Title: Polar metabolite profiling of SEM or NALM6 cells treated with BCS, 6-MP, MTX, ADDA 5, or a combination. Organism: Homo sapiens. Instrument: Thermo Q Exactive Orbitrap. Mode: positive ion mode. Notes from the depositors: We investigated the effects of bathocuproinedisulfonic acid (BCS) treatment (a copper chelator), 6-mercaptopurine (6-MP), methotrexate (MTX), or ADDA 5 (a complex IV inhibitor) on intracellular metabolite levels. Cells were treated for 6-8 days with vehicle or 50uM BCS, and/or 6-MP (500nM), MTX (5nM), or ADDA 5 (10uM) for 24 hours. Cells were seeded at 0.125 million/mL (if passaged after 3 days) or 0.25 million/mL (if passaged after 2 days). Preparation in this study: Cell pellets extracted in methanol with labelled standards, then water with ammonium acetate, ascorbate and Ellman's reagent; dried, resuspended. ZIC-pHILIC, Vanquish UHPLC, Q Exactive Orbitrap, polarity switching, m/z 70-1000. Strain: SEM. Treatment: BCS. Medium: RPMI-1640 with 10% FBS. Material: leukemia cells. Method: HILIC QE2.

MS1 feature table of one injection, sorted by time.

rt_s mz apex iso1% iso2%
109 536.504 1.5e5 - -
109 88.624 1.4e5 - -
111 792.555 1.1e6 57 -
111 84.285 1.1e6 - -
111 780.588 9.0e5 42 -
111 87.511 8.7e5 - -
111 804.552 8.1e5 45 -
111 87.623 7.8e5 - -
111 740.521 7.6e5 50 -
111 818.604 7.0e5 43 -
111 89.953 6.9e5 - -
111 822.598 5.3e5 50 -
111 824.614 4.6e5 - -
111 78.174 4.5e5 - -
111 190.050 4.3e5 - -
111 88.513 3.6e5 - -
111 85.398 3.6e5 - -
111 88.289 3.5e5 - -
111 84.731 3.4e5 - -
111 85.394 3.3e5 - -
111 89.618 3.1e5 - -
111 82.955 2.9e5 - -
111 371.101 2.8e5 - -
111 92.509 2.7e5 - -
111 82.951 2.6e5 - -
111 729.525 2.5e5 - -
111 92.732 2.4e5 - -
111 297.082 2.3e5 - -
111 764.557 2.3e5 - -
111 636.554 2.2e5 - -
111 85.174 2.0e5 - -
111 886.627 2.0e5 - -
111 92.285 1.9e5 - -
111 728.556 1.9e5 - -
111 351.243 1.8e5 - -
111 86.727 1.8e5 - -
111 85.170 1.8e5 - -
111 738.506 1.7e5 - -
111 85.505 1.6e5 - -
111 732.339 1.4e5 - -
